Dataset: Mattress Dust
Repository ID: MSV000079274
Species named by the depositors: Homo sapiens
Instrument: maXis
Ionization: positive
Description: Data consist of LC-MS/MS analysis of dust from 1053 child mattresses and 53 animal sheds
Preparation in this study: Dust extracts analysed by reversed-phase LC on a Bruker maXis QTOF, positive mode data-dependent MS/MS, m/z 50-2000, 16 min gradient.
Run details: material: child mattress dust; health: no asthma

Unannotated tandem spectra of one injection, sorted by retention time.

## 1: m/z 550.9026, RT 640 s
115.1123 48
117.0898 43
173.1542 100
371.2468 47

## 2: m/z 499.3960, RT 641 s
499.3973 100

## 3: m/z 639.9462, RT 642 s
117.0931 14
124.0793 12
133.0858 100
134.0898 17
144.0769 57
146.0915 13
155.0967 13
166.0914 36
175.0927 13
177.1115 81
188.1019 39
210.1159 23
221.1388 17
289.1630 10
333.1850 25
377.2141 30
378.2168 11
385.3590 12
391.1889 14
419.2218 12
421.2415 19
427.2979 14
471.3214 18
485.3463 17
487.3268 13
529.3708 13
543.3820 13
569.3104 22
613.3326 17
614.3543 11

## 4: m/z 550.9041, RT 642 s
115.1149 15
117.0909 19
173.1530 100
231.1937 21
233.1745 17
311.2132 20
369.2584 19
371.2368 13
447.2995 15
485.3440 14

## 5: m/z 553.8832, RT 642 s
173.1524 4
174.1555 2
369.2679 2
389.2545 2
429.2688 2
447.2983 2
543.3804 2
553.8824 100

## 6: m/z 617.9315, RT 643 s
102.0689 19
116.0153 13
133.0856 99
144.0754 64
146.0939 14
166.0908 47
177.1115 71
188.0998 31
210.1176 33
221.1358 31
232.1285 14
289.1622 14
333.1884 32
377.2117 27
378.2200 12
421.2371 13
463.2422 18
465.2697 11
513.3713 11
569.3126 14
613.3426 13
615.4424 100

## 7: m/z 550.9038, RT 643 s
115.1106 34
116.1150 18
117.0912 22
173.1527 100
174.1595 16
175.1318 21
199.1310 18
231.1937 17
311.2931 12
369.2573 16
371.2401 32
387.2705 12
429.2757 11
445.3069 15
487.3274 10
488.3303 12
543.3923 17

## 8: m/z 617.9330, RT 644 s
102.0668 12
133.0857 98
144.0762 56
166.0907 43
175.0945 27
177.1108 100
188.1012 25
210.1127 15
215.1298 12
221.1390 38
265.1679 15
305.1595 12
331.1656 11
333.1903 20
375.2035 19
377.2123 27
399.2694 12
421.2324 22
485.3415 12
513.3830 14
569.3110 17
595.3245 12
613.3425 23
614.3374 13
615.4439 66

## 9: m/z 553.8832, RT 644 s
173.1521 5
231.1949 1
255.1575 1
311.2151 1
369.2614 1
371.2416 1
427.3028 1
487.3184 1
553.8821 100

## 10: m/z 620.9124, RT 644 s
133.0848 6
144.0777 6
166.0871 2
177.1124 11
188.1021 4
199.0912 2
221.1404 3
333.1869 4
334.1764 2
377.2149 6
378.2267 3
421.2351 2
499.3547 2
526.2869 2
553.3797 5
614.3581 2
620.9112 100

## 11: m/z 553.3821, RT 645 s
115.1121 1
173.1520 4
174.1552 1
231.1930 1
311.2247 2
312.2980 1
331.2041 1
369.2649 1
371.2446 1
372.2379 1
387.2734 1
427.3051 1
429.2873 1
430.2953 1
505.3289 1
553.3816 100

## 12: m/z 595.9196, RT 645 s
102.0667 15
133.0853 91
144.0766 36
166.0888 68
177.1114 100
188.1020 52
210.1135 23
221.1396 34
331.1774 17
333.1876 40
334.1867 15
377.2146 29
378.2158 24
419.2249 14
421.2390 37
443.2983 14
463.2491 22
465.2613 19
485.3498 15
501.3489 15
557.4086 17
569.3182 20

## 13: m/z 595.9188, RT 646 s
133.0845 59
144.0762 62
161.1188 23
166.0917 24
177.1128 100
188.0970 15
210.1181 16
215.1249 18
221.1359 33
289.1646 15
333.1800 22
377.2155 40
419.2267 16
471.3194 15
513.3748 16
569.3192 16

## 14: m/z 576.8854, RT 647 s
133.0856 11
144.0755 8
166.0908 5
177.1108 6
188.1059 5
215.1257 6
221.1428 5
333.1868 4
421.2451 4
569.3168 4
576.8845 100

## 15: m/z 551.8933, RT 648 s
102.0684 60
133.0874 100
144.0742 42
166.0888 60
173.1537 46
177.1112 61
188.1065 43
210.1131 29
221.1368 48
309.1913 30
377.2129 42
421.2386 62
513.3652 40
525.2863 39

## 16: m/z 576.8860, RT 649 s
133.0856 18
144.0739 12
177.1115 14
576.8823 100

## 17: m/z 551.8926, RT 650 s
133.0847 87
144.0754 100
166.0879 88
177.1115 49
188.0998 25
199.0961 16
289.1668 25
309.1897 16
333.1834 22
377.2111 21
399.2708 15
427.3033 24
429.2751 16
471.3373 16
481.2639 26
485.3388 16
487.2996 19
499.3503 15
505.3198 18
507.2832 16
525.2868 27

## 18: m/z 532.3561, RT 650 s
133.0857 8
144.0748 9
177.1107 10
210.1169 3
221.1409 4
289.1575 5
333.1873 6
377.2088 6
421.2418 5
481.2642 5
525.2806 4
529.3997 4
532.3547 100

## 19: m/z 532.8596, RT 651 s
133.0848 15
134.0893 4
144.0757 9
166.0882 5
177.1115 8
188.1011 4
221.1381 7
333.1897 4
334.1906 4
377.2134 8
457.3093 4
469.3434 4
525.2859 6
532.8582 100

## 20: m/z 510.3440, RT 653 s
133.0851 11
144.0766 3
166.0903 5
177.1104 6
188.1002 3
333.1885 6
377.2148 3
378.2107 3
419.2218 3
421.2361 4
510.3436 100

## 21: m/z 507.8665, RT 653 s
131.0677 23
133.0853 35
144.0759 100
166.0896 24
175.0964 24
177.1113 80
221.1376 19
289.1560 20
333.1842 33
375.1985 20
377.2125 36
419.2230 19
421.2401 39
469.3439 19
481.2600 41
482.2742 20
501.3479 22

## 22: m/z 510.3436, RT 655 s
133.0844 17
144.0740 11
455.3319 5
481.2586 6
510.3396 100

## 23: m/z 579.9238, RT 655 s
173.1529 100
175.1317 32
371.2447 35
445.3031 30
577.8830 26

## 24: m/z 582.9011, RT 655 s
173.1538 8
387.2763 3
582.9005 100

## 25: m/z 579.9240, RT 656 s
115.1118 36
117.0918 46
173.1524 100
174.1528 20
231.1961 20
311.2221 23
369.2516 21
371.2406 23
427.3063 22
429.2795 42
445.2995 20
487.3155 29

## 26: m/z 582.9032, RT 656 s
115.1138 3
117.0937 2
173.1522 5
231.1970 2
429.2768 2
445.3029 2
485.3540 1
487.3227 2
505.3337 1
582.9022 100

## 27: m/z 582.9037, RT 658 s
115.1127 3
117.0903 1
173.1523 5
174.1577 1
231.1938 1
311.2179 2
313.2017 1
369.2574 1
370.2630 1
371.2390 1
387.2660 1
429.2859 1
445.3119 1
447.2863 1
487.3217 1
563.3770 1
582.9037 100

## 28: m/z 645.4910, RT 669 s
645.3797 1
645.4909 100
645.6544 1

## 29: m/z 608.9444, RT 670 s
115.1119 32
173.1518 100
175.1302 19
231.1981 19
429.2771 24
544.4091 18

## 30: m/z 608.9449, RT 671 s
115.0722 19
115.1125 24
117.0890 31
159.1361 14
173.1529 100
174.1561 14
175.1316 33
231.1965 23
255.1512 15
289.2365 13
311.2198 27
313.2012 13
369.2552 12
371.2377 26
372.2451 14
427.3067 14
429.2856 17
445.3136 14

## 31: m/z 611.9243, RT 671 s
115.1128 2
117.0920 1
173.1529 4
185.1325 1
231.1971 1
232.1984 1
311.2064 1
331.2063 1
369.2604 1
371.2404 1
387.2775 1
389.2483 1
427.3053 1
487.3134 1
543.3814 1
601.4380 1
611.9247 100

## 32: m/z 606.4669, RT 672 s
115.1104 15
117.0917 17
173.1528 54
174.1555 10
175.1347 7
185.1308 5
231.1947 16
233.1745 8
311.2234 8
369.2579 5
371.2378 11
429.2861 9
445.3169 7
487.3251 5
545.3710 5
561.4149 5
563.3762 4
601.4319 7
602.4646 16
603.4698 100
604.4707 36

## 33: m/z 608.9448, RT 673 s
115.1123 28
117.0905 23
173.1532 100
174.1537 13
175.1324 16
185.1321 13
214.1531 7
231.1934 27
233.1761 7
289.2339 8
311.2173 17
369.2628 22
371.2394 7
387.2701 13
389.2506 6
427.2999 11
429.2796 14
445.3129 10
487.3258 8
501.3376 6
505.3443 7
545.3666 8
563.3743 7
601.4283 6

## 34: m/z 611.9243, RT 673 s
115.1109 1
117.0903 1
173.1532 6
174.1568 1
185.1346 1
231.1926 1
313.1903 1
369.2604 1
370.2583 1
371.2380 1
427.3025 1
429.2837 1
485.3472 1
487.3195 1
564.3845 1
601.4252 1
611.9244 100

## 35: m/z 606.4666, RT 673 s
115.1126 35
116.1136 6
117.0889 24
173.1525 100
174.1564 6
175.1339 19
185.1349 7
214.1525 5
231.1925 20
233.1739 14
311.2183 8
313.1953 11
329.2274 5
349.2484 6
369.2575 9
371.2414 14
389.2477 10
427.3014 8
429.2808 12
445.3156 7
447.2898 6
485.3398 5
487.3188 8
601.4294 7
603.4658 49
604.4690 22

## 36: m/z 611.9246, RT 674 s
115.1106 1
117.0910 1
173.1520 5
311.2174 1
369.2617 1
371.2387 1
387.2698 1
485.3432 1
505.3301 1
611.9237 100

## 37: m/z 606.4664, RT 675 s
115.1123 37
117.0913 24
159.1371 5
173.1521 100
174.1573 17
175.1326 16
185.1307 12
214.1534 7
231.1945 24
233.1734 18
289.2371 7
291.2167 7
311.2166 11
313.2019 5
331.2131 5
347.2791 6
369.2570 17
370.2687 5
371.2389 13
387.2719 13
427.2969 6
429.2847 14
445.3112 8
485.3396 8
487.3282 8
543.3749 5
561.3961 5
563.3737 7
601.4286 6
603.4680 15
604.4642 6

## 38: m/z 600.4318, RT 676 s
115.1106 32
117.0905 24
133.0865 9
159.1381 6
173.1528 100
174.1565 10
175.1318 10
231.1951 10
233.1728 16
255.1546 8
311.2181 17
369.2578 17
370.2696 8
371.2400 17
372.2352 7
387.2743 11
388.2738 8
427.2989 7
429.2782 16
430.2849 9
445.3135 8
485.3435 9
487.3266 12
501.3281 7
503.3579 12
545.3641 8
561.4028 7

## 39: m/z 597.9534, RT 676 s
101.0939 10
115.0771 10
115.1116 25
117.0916 33
133.0874 27
173.1535 100
175.1344 32
177.1107 10
185.1332 11
231.1978 25
233.1736 21
255.1564 10
311.2184 16
313.2015 13
369.2583 23
371.2343 25
427.2971 17
429.2788 32
443.2986 12
445.3122 16
487.3234 22
503.3540 17
561.3924 12

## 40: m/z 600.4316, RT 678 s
115.1118 37
117.0914 43
173.1523 100
231.1959 25
313.2036 19
369.2614 33
370.2577 15
387.2716 19
427.3061 16
429.2786 27
487.3292 25
503.3517 26
545.3721 17
598.4479 22
